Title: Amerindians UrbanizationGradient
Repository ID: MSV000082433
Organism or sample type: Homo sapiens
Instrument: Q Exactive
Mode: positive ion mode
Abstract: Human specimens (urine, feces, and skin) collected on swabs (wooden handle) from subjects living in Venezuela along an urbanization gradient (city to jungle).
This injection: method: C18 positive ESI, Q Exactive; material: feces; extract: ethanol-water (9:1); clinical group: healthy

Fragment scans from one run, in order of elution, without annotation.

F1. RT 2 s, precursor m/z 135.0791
93.0449 100
94.0527 78
135.0793 68
84.0320 11
107.0857 4
95.0611 3
83.0242 3
56.0375 2

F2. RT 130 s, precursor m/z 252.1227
152.0707 100
136.0758 54
252.1255 50
182.0813 25
84.0809 24
180.1019 23
144.0809 22
234.1480 22
165.0548 19
86.0966 18
206.1168 16
120.0809 16
101.0598 15
110.0602 14
134.0602 12
55.0548 11
70.0655 11
234.1113 11

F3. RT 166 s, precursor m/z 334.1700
281.1170 100
133.0649 55
107.0492 31
187.0754 25
263.1065 18
205.0860 13
145.0649 11
210.1126 7
282.1201 7
161.0598 6
239.1068 6
150.0915 4
84.0809 4
126.0914 4
166.0863 4
179.0704 4
180.1019 4
83.0857 3

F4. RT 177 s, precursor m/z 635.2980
180.1020 100
305.1854 47
343.1657 34
166.0864 23
245.1648 11
138.0914 9
181.1057 7
168.1020 7
86.0966 6
84.0809 5
70.0655 5
344.1708 4
306.1888 4
72.0811 3
126.0915 3
120.0809 3
124.0756 3
108.0809 3

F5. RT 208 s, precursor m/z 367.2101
367.2098 100
331.1907 15
81.0701 13
95.0856 12
180.1019 12
313.1796 11
285.1850 10
99.0441 10
93.0700 10
349.2015 10
107.0856 9
119.0856 9
126.0915 9
121.1013 9
84.0810 8
105.0701 8
275.2006 8
133.1013 7

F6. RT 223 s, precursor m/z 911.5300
466.2337 100
299.1384 72
591.3180 70
180.1021 24
467.2363 12
592.3216 9
300.1419 6
126.0916 4
83.0856 3
168.1026 3
345.1819 2
273.1221 2
301.1537 2
55.0547 2
303.1678 2
305.1842 2
293.1858 2
406.2127 2

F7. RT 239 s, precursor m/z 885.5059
301.1542 100
343.1656 64
593.3339 49
180.1020 44
379.2961 17
344.1718 13
361.2852 13
468.2497 12
289.1543 9
302.1579 7
594.3372 6
72.0811 6
344.2586 4
365.3162 4
255.1500 4
181.1054 3
303.1698 3
380.2999 2

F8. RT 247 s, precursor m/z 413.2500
81.0701 100
95.0856 99
359.2218 81
107.0856 73
133.1012 70
93.0700 68
109.1013 67
413.2487 62
105.0700 61
121.1012 58
341.2118 58
119.0855 54
145.1013 54
147.1170 54
131.0856 52
247.1693 51
67.0546 47
159.1170 47

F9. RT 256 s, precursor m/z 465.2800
465.2810 100
81.0701 36
429.2504 34
241.1426 32
125.0962 29
227.1271 29
121.1012 27
95.0856 25
93.0700 24
139.1118 23
107.0856 22
203.1277 20
133.1012 18
97.1013 18
189.1122 18
119.0856 17
69.0702 16
131.0855 16

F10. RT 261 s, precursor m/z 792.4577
180.1021 100
194.1177 33
208.0971 14
305.1854 9
182.0814 8
164.0708 7
255.1494 6
500.2758 6
370.2052 6
181.1055 6
359.1971 5
484.2809 5
196.0973 4
168.1019 4
130.0652 4
126.0915 3
375.1921 3

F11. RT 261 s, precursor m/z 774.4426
180.1019 100
357.1812 41
303.1697 18
359.1966 14
484.2808 12
358.1877 12
482.2653 11
124.0757 5
181.1054 4
345.1812 4
126.0913 2

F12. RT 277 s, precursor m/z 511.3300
81.0701 100
95.0856 94
93.0700 70
217.1227 61
107.0857 61
171.1171 58
133.1013 57
119.0857 55
67.0547 52
109.1013 51
131.0856 49
69.0703 48
105.0700 47
145.1013 47
121.1013 46
149.0963 45
147.1171 44
79.0545 42

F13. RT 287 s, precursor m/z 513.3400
95.0856 100
81.0701 97
93.0700 67
221.1536 62
107.0856 56
135.0805 55
219.1381 54
121.1012 54
99.0805 53
121.0649 53
119.0856 51
109.1012 49
67.0546 49
133.1013 47
145.1013 46
131.0856 45
69.0703 45
105.0699 41

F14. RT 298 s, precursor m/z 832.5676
299.2576 100
440.2773 26
62.0605 24
422.2668 21
155.0104 7
268.2633 7
300.2610 6
379.2248 5
95.0856 3
57.0704 3
71.0859 2
81.0701 2
216.0633 2
109.1012 2

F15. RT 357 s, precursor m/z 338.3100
268.2997 100
298.3100 27
254.2843 8
269.3027 5
57.0704 5
83.0858 5
310.3200 4
69.0704 4
70.0654 4
97.1013 3
71.0858 3
95.0855 3
74.0967 3
81.0699 3
109.1017 2
85.1018 2

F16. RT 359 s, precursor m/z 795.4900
337.1942 100
347.1792 31
236.1468 27
174.0584 24
365.1895 24
378.2643 16
319.1837 13
688.4363 12
324.2534 11
382.2161 11
332.2584 10
146.0635 9
152.0529 8
184.0733 8
126.0371 7
376.3214 6
306.2421 6
377.3248 6

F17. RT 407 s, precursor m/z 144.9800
121.9662 100
62.9295 17
103.9556 11
144.9822 7

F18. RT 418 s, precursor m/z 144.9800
121.9662 100
62.9295 16
103.9556 10
144.9822 8

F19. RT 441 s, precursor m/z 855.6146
515.3194 100
855.6151 72
541.3346 15
184.0732 9
516.3207 8
203.0528 6
259.0787 6
81.0700 5
109.1010 5
57.0704 4
83.0857 2
243.0826 2
